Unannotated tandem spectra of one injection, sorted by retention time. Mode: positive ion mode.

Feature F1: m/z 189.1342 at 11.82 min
[149.119, 999]
[134.096, 882]
[159.096, 342]
[174.113, 277]
[160.110, 273]
[135.096, 202]
[171.093, 192]
[175.116, 182]
[158.102, 179]
[146.080, 160]
[150.125, 156]
[148.111, 146]
[160.085, 137]
[157.150, 130]

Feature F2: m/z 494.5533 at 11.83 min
[494.560, 999]
[158.960, 140]
[381.287, 107]
[223.122, 92]
[427.192, 92]
[218.921, 91]
[191.069, 88]
[317.815, 84]
[365.106, 83]
[380.017, 83]
[357.160, 80]
[226.952, 78]
[116.047, 72]
[294.930, 69]

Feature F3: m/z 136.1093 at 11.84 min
[121.089, 999]
[120.081, 663]
[136.112, 512]
[134.096, 435]
[106.065, 315]
[122.092, 178]
[105.055, 130]
[94.065, 103]
[103.054, 87]
[118.063, 81]
[107.070, 78]
[91.037, 60]
[117.070, 56]
[104.051, 53]

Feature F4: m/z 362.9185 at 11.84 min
[158.964, 999]
[240.052, 342]
[151.152, 274]
[230.071, 230]
[268.301, 200]
[296.085, 180]
[348.119, 180]
[226.951, 176]
[90.980, 163]
[265.139, 163]
[305.170, 159]
[361.252, 159]
[319.221, 152]
[231.080, 146]

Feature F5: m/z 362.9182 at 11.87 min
[158.965, 999]
[226.951, 216]
[122.068, 167]
[361.170, 142]
[292.124, 139]
[96.090, 123]
[182.894, 121]
[90.977, 118]
[230.063, 112]
[268.299, 109]
[218.856, 105]
[159.967, 100]
[242.061, 93]
[179.156, 91]

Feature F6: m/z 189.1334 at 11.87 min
[134.096, 999]
[160.117, 380]
[174.117, 330]
[149.120, 279]
[150.122, 268]
[148.114, 239]
[173.106, 236]
[105.068, 162]
[121.094, 159]
[115.052, 151]
[91.055, 149]
[172.114, 146]
[147.108, 128]
[159.092, 128]

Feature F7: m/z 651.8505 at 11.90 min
[226.951, 999]
[174.937, 245]
[243.940, 215]
[158.963, 209]
[200.946, 151]
[439.386, 142]
[567.810, 140]
[624.817, 140]
[231.059, 137]
[284.911, 137]
[318.094, 135]
[310.920, 133]
[621.416, 131]
[574.392, 126]

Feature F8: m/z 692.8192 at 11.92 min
[226.951, 999]
[352.904, 454]
[216.919, 261]
[158.963, 208]
[218.921, 204]
[200.954, 202]
[362.921, 183]
[336.920, 162]
[420.889, 145]
[412.964, 143]
[624.501, 143]
[197.037, 135]
[285.933, 135]
[270.982, 122]

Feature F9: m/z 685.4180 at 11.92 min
[685.428, 999]
[226.949, 369]
[200.954, 326]
[218.917, 227]
[462.862, 211]
[619.533, 208]
[158.961, 187]
[383.189, 184]
[148.929, 163]
[683.187, 155]
[265.964, 150]
[366.903, 147]
[683.437, 142]
[499.887, 134]

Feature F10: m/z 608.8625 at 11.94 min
[200.951, 999]
[226.950, 259]
[336.926, 112]
[158.961, 99]
[177.019, 96]
[362.919, 96]
[311.924, 92]
[333.942, 88]
[294.923, 85]
[349.179, 82]
[355.072, 80]
[129.986, 79]
[202.957, 79]
[606.428, 79]

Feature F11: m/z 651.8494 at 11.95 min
[226.951, 999]
[242.921, 242]
[107.963, 230]
[227.959, 176]
[332.960, 166]
[362.930, 160]
[221.105, 148]
[311.939, 148]
[136.110, 145]
[420.897, 138]
[451.218, 138]
[537.193, 134]
[307.962, 129]
[243.931, 127]

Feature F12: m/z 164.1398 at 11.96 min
[135.104, 999]
[134.097, 878]
[148.110, 499]
[149.119, 398]
[120.078, 339]
[164.142, 328]
[117.069, 197]
[130.050, 148]
[94.062, 125]
[150.121, 125]
[132.080, 121]
[136.107, 113]
[117.043, 109]
[107.069, 105]

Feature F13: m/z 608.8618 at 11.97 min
[200.952, 999]
[336.926, 683]
[226.954, 365]
[404.914, 291]
[243.939, 270]
[265.967, 270]
[362.926, 248]
[270.974, 231]
[337.934, 196]
[266.967, 177]
[606.383, 171]
[242.930, 163]
[405.912, 161]
[216.921, 139]

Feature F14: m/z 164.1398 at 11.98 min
[134.096, 999]
[135.105, 963]
[149.118, 422]
[164.143, 406]
[120.080, 394]
[148.112, 188]
[121.086, 185]
[136.111, 130]
[108.078, 109]
[92.077, 104]
[104.054, 93]
[115.060, 93]
[132.080, 93]
[93.059, 87]

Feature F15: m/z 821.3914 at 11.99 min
[685.432, 999]
[686.441, 263]
[226.952, 220]
[430.911, 207]
[336.925, 205]
[158.962, 161]
[161.107, 129]
[270.971, 122]
[227.947, 111]
[687.435, 109]
[342.873, 107]
[608.880, 105]
[379.903, 102]
[325.053, 100]

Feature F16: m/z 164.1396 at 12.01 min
[135.103, 999]
[134.096, 608]
[149.119, 273]
[148.111, 198]
[120.079, 195]
[121.087, 186]
[146.097, 120]
[164.142, 108]
[136.106, 95]
[44.900, 89]
[137.116, 72]
[122.095, 71]
[107.067, 70]
[91.050, 68]

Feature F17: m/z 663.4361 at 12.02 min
[551.325, 999]
[607.395, 472]
[495.261, 400]
[663.445, 400]
[552.320, 304]
[609.397, 254]
[200.952, 225]
[226.951, 203]
[608.381, 155]
[362.936, 149]
[158.961, 135]
[391.014, 129]
[232.901, 125]
[496.260, 125]

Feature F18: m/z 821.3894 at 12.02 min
[685.427, 999]
[686.436, 551]
[226.950, 482]
[362.928, 317]
[687.430, 238]
[161.114, 227]
[235.129, 220]
[156.144, 217]
[294.935, 217]
[237.108, 214]
[688.605, 214]
[155.150, 200]
[469.921, 200]
[608.878, 186]

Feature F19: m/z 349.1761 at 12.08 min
[166.928, 999]
[185.152, 899]
[253.093, 849]
[164.015, 799]
[148.089, 699]
[232.064, 682]
[215.034, 416]

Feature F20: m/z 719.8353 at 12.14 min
[226.950, 999]
[243.948, 348]
[378.924, 332]
[362.933, 285]
[446.901, 276]
[242.926, 229]
[380.961, 219]
[430.926, 200]
[381.062, 197]
[546.598, 191]
[565.988, 175]
[404.900, 172]
[556.868, 172]
[434.886, 169]

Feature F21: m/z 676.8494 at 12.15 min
[336.931, 999]
[226.954, 647]
[404.922, 340]
[158.967, 271]
[265.960, 262]
[337.940, 234]
[472.912, 232]
[268.928, 184]
[566.929, 181]
[406.955, 179]
[379.903, 176]
[294.942, 167]
[447.908, 159]
[474.956, 159]

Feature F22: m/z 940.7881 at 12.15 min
[226.956, 999]
[540.890, 251]
[770.870, 196]
[158.971, 190]
[430.911, 190]
[243.926, 184]
[532.880, 169]
[274.068, 165]
[401.936, 159]
[842.827, 159]
[294.954, 153]
[556.859, 153]
[608.875, 153]
[499.953, 150]

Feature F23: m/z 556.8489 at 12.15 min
[226.952, 999]
[200.956, 699]
[216.926, 660]
[298.917, 364]
[554.868, 343]
[502.881, 279]
[528.308, 261]
[243.944, 257]
[130.001, 244]
[181.085, 244]
[220.109, 244]
[314.176, 236]
[351.002, 232]
[315.932, 223]

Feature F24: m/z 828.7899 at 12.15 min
[226.952, 999]
[420.887, 474]
[430.923, 393]
[362.933, 288]
[435.361, 237]
[557.853, 228]
[289.159, 192]
[422.888, 192]
[672.912, 192]
[200.960, 189]
[294.943, 180]
[353.899, 180]
[490.877, 174]
[498.902, 171]

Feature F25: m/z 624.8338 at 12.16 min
[226.955, 999]
[216.931, 505]
[200.957, 402]
[158.963, 347]
[268.943, 223]
[197.986, 209]
[362.927, 209]
[90.975, 203]
[264.140, 203]
[621.547, 203]
[242.948, 192]
[388.909, 182]
[423.222, 182]
[129.988, 179]

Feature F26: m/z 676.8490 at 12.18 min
[200.955, 999]
[472.902, 902]
[336.931, 774]
[362.935, 570]
[540.905, 554]
[404.917, 532]
[226.953, 480]
[294.961, 268]
[265.969, 235]
[270.987, 197]
[474.947, 187]
[421.900, 184]
[498.899, 184]
[672.906, 184]

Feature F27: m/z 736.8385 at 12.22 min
[226.953, 999]
[430.923, 336]
[498.908, 248]
[566.884, 197]
[634.881, 154]
[702.872, 137]
[554.472, 125]
[265.973, 123]
[327.900, 123]
[472.911, 115]
[362.926, 106]
[703.859, 106]
[601.192, 102]
[605.876, 102]

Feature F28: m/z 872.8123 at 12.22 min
[226.953, 999]
[158.965, 282]
[430.928, 242]
[498.911, 211]
[838.853, 188]
[812.849, 168]
[310.914, 165]
[737.864, 157]
[212.119, 154]
[362.926, 151]
[669.862, 151]
[365.224, 145]
[630.113, 145]
[668.879, 145]

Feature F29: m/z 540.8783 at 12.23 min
[200.953, 999]
[135.005, 309]
[129.987, 304]
[226.954, 291]
[265.973, 249]
[505.328, 179]
[158.962, 161]
[197.974, 158]
[159.966, 156]
[242.919, 153]
[539.351, 150]
[321.163, 148]
[538.510, 145]
[387.139, 143]

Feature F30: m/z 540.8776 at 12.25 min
[200.952, 999]
[158.965, 449]
[226.950, 351]
[135.007, 194]
[129.987, 155]
[309.025, 155]
[379.901, 152]
[201.963, 150]
[132.990, 145]
[218.958, 142]
[362.931, 142]
[242.937, 139]
[231.938, 137]
[299.310, 137]

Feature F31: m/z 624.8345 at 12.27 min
[216.924, 999]
[226.956, 696]
[158.965, 402]
[218.925, 252]
[409.164, 177]
[270.991, 174]
[621.439, 171]
[399.230, 168]
[472.898, 168]
[148.934, 165]
[430.908, 165]
[250.077, 159]
[294.953, 159]
[434.898, 153]

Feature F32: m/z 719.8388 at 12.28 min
[226.954, 999]
[243.945, 400]
[378.913, 357]
[242.927, 346]
[200.951, 303]
[310.932, 303]
[717.572, 259]
[362.939, 232]
[519.391, 229]
[265.962, 212]
[144.932, 209]
[294.933, 209]
[263.205, 205]
[606.267, 205]

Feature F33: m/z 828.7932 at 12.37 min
[226.955, 999]
[430.921, 419]
[488.878, 409]
[352.904, 336]
[420.892, 292]
[490.876, 276]
[472.901, 263]
[362.930, 260]
[354.900, 257]
[676.850, 257]
[422.890, 219]
[158.965, 212]
[216.923, 212]
[243.953, 187]

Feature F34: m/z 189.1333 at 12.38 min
[134.097, 999]
[149.119, 612]
[171.090, 297]
[103.056, 231]
[119.072, 225]
[162.115, 206]
[135.109, 200]
[120.082, 190]
[146.096, 190]
[148.080, 162]
[155.075, 156]
[158.104, 156]
[136.105, 153]
[150.127, 150]

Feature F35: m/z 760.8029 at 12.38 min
[226.956, 999]
[362.932, 320]
[158.967, 306]
[420.887, 266]
[352.905, 261]
[498.903, 194]
[353.100, 160]
[294.953, 155]
[404.917, 142]
[634.879, 137]
[231.057, 135]
[323.146, 128]
[542.898, 128]
[100.114, 126]

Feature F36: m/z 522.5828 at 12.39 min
[226.957, 999]
[205.047, 464]
[519.515, 451]
[194.085, 361]
[134.997, 354]
[520.582, 354]
[217.087, 340]
[158.960, 333]
[173.077, 333]
[270.317, 333]
[493.344, 333]
[300.928, 312]
[336.924, 312]
[200.956, 305]

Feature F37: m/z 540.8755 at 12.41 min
[200.954, 999]
[226.954, 765]
[336.929, 402]
[265.961, 395]
[202.993, 300]
[270.978, 270]
[268.965, 163]
[207.137, 151]
[360.852, 144]
[404.914, 141]
[539.348, 139]
[362.946, 136]
[297.196, 129]
[173.082, 127]

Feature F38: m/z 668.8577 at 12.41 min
[226.952, 999]
[430.915, 727]
[362.925, 387]
[566.883, 281]
[498.902, 206]
[311.145, 157]
[393.900, 155]
[270.972, 134]
[159.973, 129]
[396.907, 122]
[200.958, 115]
[499.915, 115]
[309.207, 113]
[352.897, 113]

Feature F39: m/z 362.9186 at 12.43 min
[158.963, 999]
[226.951, 286]
[232.055, 207]
[230.064, 201]
[242.064, 162]
[245.231, 159]
[225.009, 148]
[255.872, 148]
[189.037, 140]
[253.144, 135]
[179.137, 133]
[361.143, 133]
[361.244, 130]
[92.978, 122]

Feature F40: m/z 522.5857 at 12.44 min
[366.906, 999]
[158.961, 985]
[226.952, 959]
[184.999, 799]
[184.977, 786]
[270.315, 772]
[330.245, 759]
[393.219, 759]
[279.153, 732]
[479.310, 679]
[253.141, 666]
[255.127, 653]
[520.569, 613]
[519.806, 559]

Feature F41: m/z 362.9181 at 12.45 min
[158.964, 999]
[90.976, 576]
[230.061, 524]
[179.142, 307]
[226.949, 284]
[228.035, 217]
[150.128, 209]
[148.111, 202]
[231.060, 198]
[242.053, 187]
[307.228, 183]
[270.309, 180]
[340.063, 176]
[232.055, 172]

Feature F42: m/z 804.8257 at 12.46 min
[226.953, 999]
[362.934, 241]
[158.963, 236]
[802.884, 183]
[462.861, 175]
[498.918, 170]
[566.883, 160]
[666.856, 153]
[430.912, 150]
[583.880, 150]
[363.933, 145]
[664.872, 142]
[242.921, 140]
[634.861, 130]

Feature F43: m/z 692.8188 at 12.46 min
[226.951, 999]
[216.923, 571]
[158.964, 419]
[200.953, 356]
[294.938, 304]
[404.911, 281]
[285.927, 198]
[498.939, 192]
[336.925, 190]
[472.911, 187]
[434.893, 181]
[327.001, 178]
[520.415, 161]
[308.289, 158]

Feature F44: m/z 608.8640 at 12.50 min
[200.954, 999]
[226.954, 329]
[265.965, 248]
[270.988, 233]
[129.986, 143]
[201.954, 140]
[406.923, 138]
[230.922, 132]
[243.945, 132]
[401.948, 132]
[362.947, 125]
[366.910, 125]
[249.191, 123]
[394.889, 123]

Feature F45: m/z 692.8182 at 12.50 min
[226.955, 999]
[216.924, 403]
[336.929, 273]
[227.952, 251]
[200.953, 248]
[472.921, 232]
[362.936, 226]
[268.968, 177]
[488.846, 168]
[352.903, 160]
[443.132, 160]
[242.921, 155]
[540.906, 155]
[507.224, 152]

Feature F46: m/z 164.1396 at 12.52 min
[135.104, 999]
[134.096, 841]
[149.119, 264]
[136.106, 186]
[148.114, 161]
[103.050, 78]
[108.067, 77]
[120.081, 77]
[107.087, 76]
[121.087, 76]
[108.082, 73]
[106.063, 71]
[118.064, 71]
[147.083, 71]

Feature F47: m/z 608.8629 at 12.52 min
[200.953, 999]
[226.954, 367]
[265.962, 174]
[336.924, 147]
[135.004, 140]
[243.933, 130]
[575.820, 126]
[140.967, 116]
[198.980, 115]
[158.967, 103]
[338.989, 103]
[606.913, 99]
[284.922, 96]
[270.982, 94]

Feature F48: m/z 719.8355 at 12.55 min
[226.951, 999]
[242.934, 323]
[243.942, 271]
[158.961, 237]
[336.926, 237]
[129.985, 223]
[378.919, 216]
[311.926, 202]
[284.916, 195]
[310.933, 195]
[362.926, 184]
[474.916, 179]
[195.072, 176]
[362.308, 171]

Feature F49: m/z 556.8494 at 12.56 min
[226.951, 999]
[158.964, 447]
[200.952, 432]
[216.924, 405]
[298.919, 228]
[255.122, 189]
[415.322, 186]
[217.080, 183]
[419.184, 180]
[336.919, 177]
[159.965, 171]
[291.157, 168]
[165.055, 165]
[284.919, 165]

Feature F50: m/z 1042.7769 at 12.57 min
[566.892, 999]
[634.876, 668]
[362.928, 620]
[430.918, 551]
[226.949, 534]
[702.870, 427]
[770.854, 424]
[158.969, 413]
[498.905, 389]
[567.904, 282]
[265.974, 262]
[635.882, 248]
[838.863, 234]
[140.961, 217]

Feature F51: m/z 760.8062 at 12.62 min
[226.953, 999]
[362.923, 350]
[362.933, 337]
[352.896, 277]
[336.924, 242]
[354.894, 222]
[216.921, 210]
[421.892, 195]
[648.570, 165]
[504.863, 160]
[540.938, 160]
[218.918, 155]
[129.984, 142]
[243.945, 135]

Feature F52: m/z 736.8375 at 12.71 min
[226.950, 999]
[430.917, 544]
[362.926, 396]
[634.867, 252]
[464.893, 177]
[530.886, 174]
[532.860, 171]
[336.933, 166]
[498.897, 166]
[462.876, 158]
[200.960, 155]
[523.593, 155]
[505.464, 150]
[294.940, 145]

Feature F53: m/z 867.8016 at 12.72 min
[226.949, 999]
[566.900, 234]
[242.936, 186]
[466.220, 183]
[430.924, 180]
[686.432, 180]
[864.509, 173]
[364.930, 159]
[499.909, 159]
[540.902, 159]
[821.293, 159]
[362.925, 156]
[825.833, 152]
[336.922, 146]

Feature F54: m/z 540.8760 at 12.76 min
[200.954, 999]
[226.956, 467]
[135.004, 250]
[158.963, 179]
[243.947, 158]
[311.938, 122]
[360.900, 118]
[271.987, 116]
[230.965, 110]
[270.984, 110]
[199.002, 104]
[129.991, 102]
[294.932, 102]
[298.913, 102]

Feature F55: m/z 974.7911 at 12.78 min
[430.912, 999]
[566.886, 668]
[226.952, 508]
[702.868, 416]
[498.898, 389]
[634.879, 336]
[362.928, 271]
[770.850, 204]
[363.934, 172]
[499.913, 157]
[772.862, 157]
[638.887, 155]
[440.229, 147]
[690.861, 142]

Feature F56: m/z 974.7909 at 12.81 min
[498.902, 999]
[430.913, 953]
[226.952, 652]
[566.887, 277]
[362.925, 250]
[567.899, 169]
[158.965, 162]
[499.891, 160]
[702.864, 143]
[500.923, 129]
[362.250, 121]
[294.940, 116]
[634.880, 112]
[678.882, 109]

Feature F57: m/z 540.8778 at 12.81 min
[200.953, 999]
[226.952, 229]
[129.996, 171]
[318.186, 161]
[540.874, 161]
[203.102, 159]
[153.159, 141]
[132.990, 136]
[539.264, 136]
[229.944, 133]
[497.302, 131]
[158.962, 128]
[173.052, 128]
[314.886, 123]

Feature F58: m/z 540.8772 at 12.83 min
[200.951, 999]
[226.952, 212]
[158.963, 193]
[270.975, 161]
[129.990, 131]
[135.007, 129]
[538.299, 123]
[326.904, 119]
[538.392, 119]
[140.962, 110]
[202.989, 100]
[166.055, 95]
[336.921, 95]
[123.043, 93]

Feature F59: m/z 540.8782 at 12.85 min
[200.952, 999]
[226.947, 349]
[538.343, 270]
[336.940, 225]
[135.008, 182]
[158.966, 174]
[129.986, 137]
[242.926, 132]
[253.143, 132]
[294.930, 124]
[355.932, 124]
[500.121, 124]
[209.076, 122]
[221.147, 116]

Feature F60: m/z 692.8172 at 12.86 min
[226.952, 999]
[200.952, 445]
[352.895, 424]
[158.964, 235]
[387.277, 235]
[386.273, 217]
[362.922, 210]
[608.878, 210]
[294.939, 194]
[421.912, 194]
[404.913, 182]
[430.915, 180]
[422.873, 176]
[218.920, 171]

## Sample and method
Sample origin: Acropora yongei
Mass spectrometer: maXis
Preparation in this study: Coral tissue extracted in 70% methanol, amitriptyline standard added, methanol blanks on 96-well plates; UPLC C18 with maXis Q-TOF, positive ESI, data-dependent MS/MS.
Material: coral tissue extract
Method: C18 UPLC, positive ESI, maXis Q-TOF
Extract: 70% methanol
Study: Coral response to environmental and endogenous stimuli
